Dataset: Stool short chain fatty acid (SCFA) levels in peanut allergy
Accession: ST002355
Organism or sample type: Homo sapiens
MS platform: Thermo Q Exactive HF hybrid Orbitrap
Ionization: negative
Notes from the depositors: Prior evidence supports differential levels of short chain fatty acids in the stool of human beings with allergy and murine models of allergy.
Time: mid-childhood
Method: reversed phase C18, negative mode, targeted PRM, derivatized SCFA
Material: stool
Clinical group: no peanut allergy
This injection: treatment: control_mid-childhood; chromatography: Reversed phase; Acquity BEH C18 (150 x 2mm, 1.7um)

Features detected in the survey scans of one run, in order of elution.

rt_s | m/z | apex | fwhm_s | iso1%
595 | 166.050 | 6.8e3 | 5 | -
595 | 224.921 | 6.8e3 | 13 | -
595 | 322.978 | 1.2e4 | 26 | -
595 | 174.997 | 8.5e3 | 5 | -
595 | 411.047 | 8.0e3 | 18 | -
595 | 375.240 | 7.7e3 | 2 | -
595 | 264.119 | 7.6e3 | 3 | -
595 | 159.938 | 6.8e3 | 5 | -
595 | 174.914 | 6.1e3 | 1 | -
595 | 333.939 | 8.0e3 | 12 | -
596 | 306.999 | 1.4e4 | 23 | -
596 | 215.129 | 7.0e3 | 2 | -
596 | 431.033 | 6.8e3 | 3 | -
596 | 190.993 | 1.6e4 | 6 | -
596 | 224.979 | 9.5e3 | 15 | -
596 | 265.031 | 8.6e3 | 2 | -
596 | 366.984 | 6.6e3 | 2 | -
596 | 168.030 | 6.5e3 | 2 | -
596 | 287.906 | 6.3e3 | 7 | -
596 | 219.863 | 6.2e3 | 3 | -
596 | 187.038 | 5.5e3 | 4 | -
596 | 381.000 | 1.1e4 | 64 | -
596 | 212.911 | 9.3e3 | 29 | -
596 | 411.011 | 8.4e3 | 28 | -
596 | 349.030 | 7.1e3 | 2 | -
596 | 375.009 | 6.6e3 | 2 | -
596 | 243.947 | 5.3e3 | 2 | -
596 | 235.990 | 1.4e4 | 7 | -
596 | 397.011 | 7.6e3 | 6 | -
596 | 256.890 | 7.4e3 | 16 | -
596 | 236.979 | 6.5e3 | 9 | -
596 | 329.007 | 6.4e3 | 6 | -
597 | 336.176 | 2.2e4 | 5 | -
597 | 174.926 | 7.3e3 | 25 | -
597 | 477.039 | 7.2e3 | 14 | -
597 | 229.937 | 5.9e3 | 1 | -
597 | 328.131 | 1.1e4 | 2 | -
597 | 170.987 | 1.0e4 | 8 | -
597 | 242.875 | 6.7e3 | 13 | -
597 | 374.136 | 1.5e4 | 2 | -
597 | 443.866 | 5.6e3 | 2 | -
597 | 379.004 | 8.4e3 | 3 | -
597 | 394.976 | 8.1e3 | 3 | -
597 | 270.982 | 7.7e3 | 7 | -
597 | 361.014 | 6.3e3 | 4 | -
597 | 224.996 | 6.3e3 | 3 | -
597 | 247.924 | 6.2e3 | 10 | -
598 | 214.994 | 7.4e3 | 6 | -
598 | 233.947 | 5.9e3 | 2 | -
598 | 312.990 | 5.9e3 | 3 | -
598 | 342.822 | 2.4e4 | 4 | -
598 | 185.003 | 6.8e3 | 2 | -
598 | 453.020 | 6.5e3 | 2 | -
598 | 445.013 | 6.2e3 | 5 | -
598 | 303.218 | 1.4e4 | 3 | -
598 | 219.845 | 8.2e3 | 16 | -
598 | 302.992 | 7.0e3 | 4 | -
598 | 344.996 | 6.8e3 | 3 | -
598 | 166.014 | 6.3e3 | 4 | -
598 | 159.938 | 5.8e3 | 2 | -
598 | 279.181 | 5.7e3 | 2 | -
598 | 356.980 | 5.4e3 | 2 | -
599 | 388.986 | 7.0e3 | 5 | -
599 | 328.987 | 5.9e3 | 3 | -
599 | 237.016 | 1.1e4 | 72 | -
599 | 305.003 | 7.9e3 | 6 | -
599 | 176.952 | 6.0e3 | 6 | -
599 | 431.033 | 5.9e3 | 3 | -
599 | 168.002 | 5.4e3 | 3 | -
599 | 280.983 | 2.3e4 | 6 | -
599 | 164.928 | 9.2e3 | 2 | -
599 | 347.014 | 6.8e3 | 7 | -
599 | 174.998 | 6.6e3 | 4 | -
599 | 377.025 | 6.0e3 | 2 | -
600 | 353.093 | 9.0e3 | 3 | -
600 | 333.939 | 6.9e3 | 3 | -
600 | 393.020 | 8.0e3 | 11 | -
600 | 333.055 | 7.2e3 | 9 | -
600 | 345.019 | 7.1e3 | 15 | -
600 | 313.032 | 6.2e3 | 3 | -
600 | 334.998 | 1.5e4 | 79 | -
600 | 289.008 | 5.5e3 | 4 | -
601 | 251.093 | 8.6e3 | 10 | -
601 | 439.004 | 7.2e3 | 5 | -
601 | 261.893 | 6.6e3 | 4 | -
601 | 329.044 | 6.4e3 | 2 | -
601 | 383.052 | 7.3e3 | 12 | -
601 | 170.986 | 8.1e3 | 7 | -
601 | 377.045 | 6.9e3 | 12 | -
601 | 466.998 | 6.4e3 | 5 | -
601 | 171.066 | 5.9e3 | 2 | -
601 | 187.018 | 7.1e3 | 5 | -
601 | 174.915 | 6.7e3 | 5 | -
602 | 299.149 | 7.3e3 | 7 | -
602 | 185.027 | 7.1e3 | 18 | -
602 | 397.011 | 6.8e3 | 2 | -
602 | 374.014 | 8.2e3 | 8 | -
602 | 237.925 | 8.2e3 | 5 | -
602 | 251.032 | 7.1e3 | 39 | -
602 | 185.003 | 5.4e3 | 1 | -
602 | 327.192 | 7.4e3 | 8 | -
602 | 483.010 | 6.7e3 | 2 | -
602 | 314.875 | 6.3e3 | 5 | -
602 | 249.964 | 5.9e3 | 4 | -
603 | 414.118 | 9.5e3 | 2 | -
603 | 184.889 | 8.5e3 | 28 | -
603 | 203.014 | 6.3e3 | 3 | -
603 | 367.041 | 7.9e3 | 3 | -
603 | 184.895 | 7.8e3 | 14 | -
603 | 398.990 | 7.3e3 | 24 | -
603 | 256.102 | 1.2e4 | 4 | -
603 | 295.002 | 8.0e3 | 26 | -
603 | 243.947 | 6.8e3 | 13 | -
603 | 329.008 | 5.6e3 | 1 | -
603 | 174.997 | 7.6e3 | 4 | -
603 | 178.993 | 7.2e3 | 9 | -
603 | 174.915 | 6.3e3 | 1 | -
604 | 192.945 | 1.1e4 | 9 | -
604 | 341.096 | 1.5e4 | 2 | -
604 | 256.939 | 8.5e3 | 6 | -
604 | 365.141 | 6.4e3 | 2 | -
605 | 379.004 | 6.5e3 | 6 | -
605 | 327.006 | 6.5e3 | 3 | -
605 | 261.893 | 5.6e3 | 4 | -
605 | 235.990 | 1.3e4 | 4 | -
605 | 302.900 | 7.2e3 | 6 | -
605 | 272.899 | 7.0e3 | 15 | -
605 | 287.906 | 5.9e3 | 2 | -
605 | 227.042 | 1.9e4 | 3 | -
605 | 212.998 | 1.2e4 | 13 | -
605 | 166.014 | 9.5e3 | 17 | -
605 | 185.027 | 8.3e3 | 9 | -
605 | 239.015 | 7.9e3 | 25 | -
605 | 247.020 | 7.6e3 | 9 | -
605 | 224.996 | 7.5e3 | 8 | -
605 | 165.043 | 2.0e4 | 4 | -
605 | 170.987 | 9.6e3 | 6 | -
605 | 361.014 | 7.2e3 | 3 | -
605 | 159.938 | 7.1e3 | 9 | -
605 | 362.970 | 7.0e3 | 3 | -
605 | 233.947 | 6.1e3 | 2 | -
606 | 191.019 | 8.7e3 | 8 | -
606 | 193.926 | 8.5e3 | 37 | -
606 | 262.852 | 8.4e3 | 35 | -
606 | 313.032 | 7.5e3 | 2 | -
606 | 289.028 | 7.4e3 | 3 | -
606 | 362.942 | 7.1e3 | 5 | -
606 | 305.003 | 7.0e3 | 5 | -
606 | 264.057 | 2.3e4 | 3 | -
606 | 374.015 | 8.5e3 | 2 | -
606 | 259.934 | 6.9e3 | 11 | -
606 | 220.984 | 1.3e4 | 10 | -
606 | 399.027 | 9.3e3 | 29 | -
606 | 434.992 | 5.6e3 | 3 | -
606 | 404.981 | 5.4e3 | 2 | -
607 | 254.990 | 8.8e3 | 4 | -
607 | 289.008 | 6.3e3 | 2 | -
607 | 260.997 | 2.5e4 | 14 | -
607 | 425.026 | 6.7e3 | 5 | -
607 | 375.010 | 8.6e3 | 9 | -
607 | 436.987 | 7.1e3 | 6 | -
607 | 242.990 | 6.9e3 | 5 | -
607 | 291.028 | 6.8e3 | 15 | -
607 | 322.887 | 6.4e3 | 3 | -
607 | 393.020 | 6.7e3 | 6 | -
607 | 245.005 | 5.8e3 | 4 | -
608 | 174.997 | 7.4e3 | 4 | -
608 | 423.287 | 7.3e3 | 2 | -
608 | 199.001 | 6.6e3 | 3 | -
608 | 229.145 | 2.1e4 | 5 | -
608 | 224.921 | 6.9e3 | 10 | -
608 | 174.915 | 6.8e3 | 7 | -
608 | 377.025 | 6.7e3 | 7 | -
608 | 217.854 | 6.3e3 | 3 | -
608 | 192.945 | 6.0e3 | 1 | -
608 | 235.862 | 1.4e4 | 18 | -
608 | 165.055 | 8.9e3 | 11 | -
608 | 443.017 | 8.4e3 | 49 | -
608 | 345.038 | 6.9e3 | 3 | -
608 | 356.980 | 6.5e3 | 3 | -
609 | 248.080 | 9.7e3 | 14 | -
609 | 173.081 | 5.9e3 | 4 | -
609 | 367.040 | 8.7e3 | 5 | -
609 | 349.030 | 7.1e3 | 6 | -
609 | 393.000 | 7.1e3 | 3 | -
609 | 234.158 | 6.3e3 | 4 | -
609 | 287.906 | 6.1e3 | 3 | -
609 | 301.058 | 1.1e4 | 3 | -
609 | 312.001 | 1.2e4 | 15 | -
609 | 309.857 | 9.2e3 | 42 | -
609 | 295.022 | 7.5e3 | 13 | -
609 | 230.900 | 7.0e3 | 10 | -
609 | 352.989 | 6.7e3 | 7 | -
609 | 256.890 | 6.1e3 | 7 | -
610 | 328.987 | 7.6e3 | 5 | -
610 | 377.045 | 7.0e3 | 7 | -
610 | 356.831 | 6.9e3 | 5 | -
610 | 420.993 | 6.8e3 | 2 | -
610 | 302.988 | 6.6e3 | 6 | -
610 | 294.986 | 5.9e3 | 3 | -
610 | 235.991 | 1.4e4 | 4 | -
610 | 283.058 | 1.0e4 | 62 | -
610 | 169.086 | 8.9e3 | 6 | -
610 | 203.844 | 7.7e3 | 8 | -
610 | 219.045 | 7.1e3 | 4 | -
610 | 459.048 | 7.0e3 | 5 | -
610 | 262.852 | 6.8e3 | 8 | -
610 | 313.032 | 6.7e3 | 7 | -
610 | 212.998 | 6.1e3 | 3 | -
610 | 236.979 | 5.8e3 | 4 | -
610 | 333.055 | 9.7e3 | 20 | -
610 | 495.029 | 7.6e3 | 9 | -
610 | 257.919 | 7.2e3 | 3 | -
610 | 247.924 | 6.9e3 | 6 | -
610 | 367.024 | 6.7e3 | 2 | -
610 | 203.014 | 5.6e3 | 2 | -
611 | 224.979 | 6.5e3 | 2 | -
611 | 275.013 | 6.5e3 | 2 | -
611 | 379.004 | 7.9e3 | 2 | -
611 | 427.217 | 7.3e3 | 2 | -
611 | 245.002 | 6.6e3 | 2 | -
612 | 292.987 | 2.1e4 | 37 | -
612 | 257.026 | 7.3e3 | 8 | -
612 | 366.984 | 6.9e3 | 4 | -
612 | 466.998 | 6.5e3 | 2 | -
612 | 262.996 | 1.1e4 | 35 | -
612 | 254.990 | 7.6e3 | 10 | -
613 | 235.991 | 1.4e4 | 5 | -
613 | 249.016 | 9.3e3 | 16 | -
613 | 333.939 | 8.7e3 | 30 | -
613 | 208.984 | 7.9e3 | 6 | -
613 | 473.005 | 7.8e3 | 8 | -
613 | 209.919 | 6.8e3 | 1 | -
613 | 415.058 | 6.8e3 | 3 | -
613 | 203.014 | 6.6e3 | 2 | -
613 | 245.005 | 6.6e3 | 3 | -
613 | 420.157 | 6.5e3 | 1 | -
613 | 261.000 | 6.4e3 | 5 | -
613 | 234.934 | 7.6e3 | 4 | -
613 | 187.018 | 7.5e3 | 7 | -
613 | 429.001 | 6.0e3 | 6 | -
613 | 374.015 | 5.4e3 | 4 | -
613 | 333.039 | 9.9e3 | 71 | -
613 | 205.087 | 8.4e3 | 7 | -
613 | 347.014 | 6.8e3 | 4 | -
613 | 328.987 | 5.4e3 | 2 | -
614 | 338.192 | 2.1e4 | 3 | -
614 | 265.890 | 8.5e3 | 29 | -
614 | 242.875 | 6.8e3 | 4 | -
614 | 249.964 | 6.4e3 | 5 | -
614 | 163.941 | 6.3e3 | 5 | -
614 | 436.988 | 5.9e3 | 4 | -
614 | 235.864 | 1.0e4 | 2 | -
614 | 443.866 | 7.3e3 | 1 | -
614 | 287.906 | 6.1e3 | 4 | -
614 | 161.035 | 2.3e4 | 3 | -
614 | 285.001 | 9.2e3 | 15 | -
614 | 247.020 | 7.4e3 | 8 | -
614 | 257.026 | 6.8e3 | 3 | -
614 | 362.942 | 5.9e3 | 2 | -
615 | 171.066 | 7.2e3 | 11 | -
615 | 154.928 | 7.1e3 | 15 | -
615 | 298.888 | 6.8e3 | 6 | -
615 | 234.158 | 6.3e3 | 4 | -
615 | 335.173 | 1.1e4 | 2 | -
615 | 184.895 | 6.9e3 | 2 | -
615 | 243.947 | 6.4e3 | 3 | -
615 | 219.045 | 6.0e3 | 3 | -
615 | 174.996 | 5.9e3 | 3 | -
615 | 261.017 | 5.6e3 | 3 | -
615 | 217.963 | 1.6e4 | 3 | -
615 | 365.045 | 8.4e3 | 11 | -
615 | 454.130 | 8.3e3 | 2 | -
615 | 185.027 | 7.9e3 | 10 | -
615 | 367.060 | 6.4e3 | 5 | -
615 | 156.894 | 8.4e3 | 21 | -
615 | 318.876 | 6.7e3 | 1 | -
616 | 411.011 | 8.7e3 | 17 | -
616 | 285.037 | 6.8e3 | 3 | -
616 | 174.914 | 6.5e3 | 1 | -
616 | 245.005 | 6.2e3 | 2 | -
616 | 192.989 | 1.0e4 | 49 | -
616 | 212.997 | 8.1e3 | 5 | -
616 | 468.994 | 6.0e3 | 3 | -
616 | 275.013 | 5.6e3 | 5 | -
616 | 318.093 | 1.5e4 | 3 | -
616 | 404.981 | 8.2e3 | 4 | -
616 | 313.032 | 6.6e3 | 3 | -
616 | 308.126 | 7.9e3 | 2 | -
616 | 317.003 | 6.9e3 | 15 | -
617 | 212.997 | 7.4e3 | 4 | -
617 | 154.918 | 7.2e3 | 5 | -
617 | 429.018 | 6.2e3 | 2 | -
617 | 286.977 | 1.5e4 | 12 | -
617 | 235.990 | 1.3e4 | 3 | -
617 | 159.981 | 8.8e3 | 29 | -
617 | 393.020 | 6.8e3 | 7 | -
617 | 159.938 | 6.1e3 | 5 | -
617 | 243.006 | 2.4e4 | 21 | -
617 | 330.900 | 7.5e3 | 11 | -
617 | 249.964 | 7.1e3 | 2 | -
617 | 203.844 | 7.0e3 | 1 | -
617 | 418.309 | 7.0e3 | 2 | -
617 | 251.015 | 6.9e3 | 11 | -
617 | 174.997 | 6.5e3 | 3 | -
617 | 361.014 | 6.2e3 | 5 | -
618 | 197.003 | 1.3e4 | 23 | -
618 | 343.020 | 6.0e3 | 2 | -
618 | 242.176 | 5.8e3 | 2 | -
618 | 372.995 | 7.8e3 | 4 | -
618 | 398.990 | 5.9e3 | 5 | -
618 | 327.192 | 8.3e3 | 27 | -
618 | 356.980 | 7.9e3 | 5 | -
618 | 219.845 | 7.7e3 | 9 | -
618 | 352.989 | 6.4e3 | 4 | -
618 | 219.045 | 5.6e3 | 2 | -
618 | 415.002 | 7.6e3 | 6 | -
619 | 253.145 | 1.1e4 | 3 | -
619 | 224.921 | 5.8e3 | 2 | -
619 | 170.987 | 7.6e3 | 5 | -
619 | 309.018 | 6.1e3 | 2 | -
619 | 229.937 | 5.7e3 | 2 | -
619 | 230.909 | 8.8e3 | 22 | -
619 | 291.028 | 6.9e3 | 8 | -
619 | 174.914 | 6.7e3 | 3 | -
619 | 174.926 | 5.6e3 | 2 | -
619 | 187.038 | 5.4e3 | 3 | -
620 | 248.080 | 9.5e3 | 5 | -
620 | 187.888 | 7.5e3 | 6 | -
620 | 152.996 | 6.4e3 | 5 | -
620 | 463.004 | 5.6e3 | 2 | -
620 | 409.051 | 5.6e3 | 2 | -
620 | 322.978 | 8.8e3 | 6 | -
620 | 345.039 | 7.0e3 | 12 | -
620 | 180.899 | 6.7e3 | 5 | -
620 | 404.981 | 6.8e3 | 4 | -
620 | 386.173 | 6.5e3 | 1 | -
620 | 261.919 | 6.5e3 | 2 | -
620 | 249.000 | 6.5e3 | 4 | -
620 | 275.013 | 6.2e3 | 1 | -
620 | 184.895 | 5.6e3 | 2 | -
621 | 212.998 | 7.2e3 | 2 | -
621 | 166.014 | 6.6e3 | 2 | -
621 | 261.893 | 5.4e3 | 2 | -
622 | 230.900 | 7.2e3 | 3 | -
622 | 257.026 | 7.1e3 | 7 | -
622 | 234.158 | 7.0e3 | 4 | -
622 | 200.919 | 6.9e3 | 3 | -
622 | 174.915 | 6.4e3 | 2 | -
622 | 377.025 | 6.2e3 | 3 | -
622 | 173.118 | 1.7e4 | 5 | -
622 | 250.047 | 1.0e4 | 2 | -
622 | 379.081 | 1.0e4 | 1 | -
623 | 199.134 | 1.7e4 | 11 | -
623 | 212.997 | 7.2e3 | 4 | -
623 | 239.015 | 7.5e3 | 13 | -
623 | 331.039 | 6.6e3 | 2 | -
623 | 477.039 | 7.6e3 | 21 | -
623 | 234.934 | 6.2e3 | 2 | -
623 | 249.964 | 6.5e3 | 2 | -
623 | 247.020 | 6.4e3 | 3 | -
623 | 409.031 | 6.2e3 | 1 | -
624 | 235.990 | 1.3e4 | 6 | -
624 | 219.845 | 6.9e3 | 3 | -
624 | 322.887 | 6.6e3 | 7 | -
624 | 315.064 | 6.1e3 | 3 | -
624 | 174.926 | 5.9e3 | 3 | -
624 | 176.952 | 5.6e3 | 3 | -
624 | 311.014 | 1.9e4 | 34 | -
624 | 224.999 | 9.6e3 | 19 | -
624 | 313.032 | 6.9e3 | 5 | -
624 | 298.888 | 6.8e3 | 6 | -
624 | 242.176 | 6.0e3 | 5 | -
624 | 314.875 | 5.6e3 | 1 | -
624 | 305.008 | 2.1e4 | 9 | -
624 | 235.098 | 1.5e4 | 4 | -
624 | 388.986 | 8.8e3 | 30 | -
624 | 393.020 | 7.6e3 | 5 | -
624 | 203.844 | 6.8e3 | 2 | -
624 | 212.998 | 7.9e3 | 4 | -
624 | 418.309 | 7.0e3 | 2 | -
624 | 311.834 | 7.0e3 | 2 | -
625 | 242.875 | 7.6e3 | 1 | -
625 | 467.035 | 6.0e3 | 4 | -
625 | 230.909 | 8.2e3 | 4 | -
625 | 256.890 | 6.5e3 | 3 | -
625 | 159.938 | 6.2e3 | 4 | -
625 | 170.987 | 9.5e3 | 6 | -
625 | 249.000 | 6.5e3 | 4 | -
626 | 207.005 | 8.5e3 | 4 | -
626 | 152.996 | 7.0e3 | 2 | -
626 | 317.003 | 6.9e3 | 7 | -
626 | 334.121 | 2.0e4 | 3 | -
626 | 180.899 | 7.6e3 | 14 | -
626 | 191.020 | 7.5e3 | 13 | -
626 | 367.060 | 5.9e3 | 3 | -
626 | 299.012 | 5.6e3 | 3 | -
626 | 235.991 | 1.3e4 | 2 | -
626 | 287.906 | 6.1e3 | 2 | -
626 | 362.942 | 5.8e3 | 3 | -
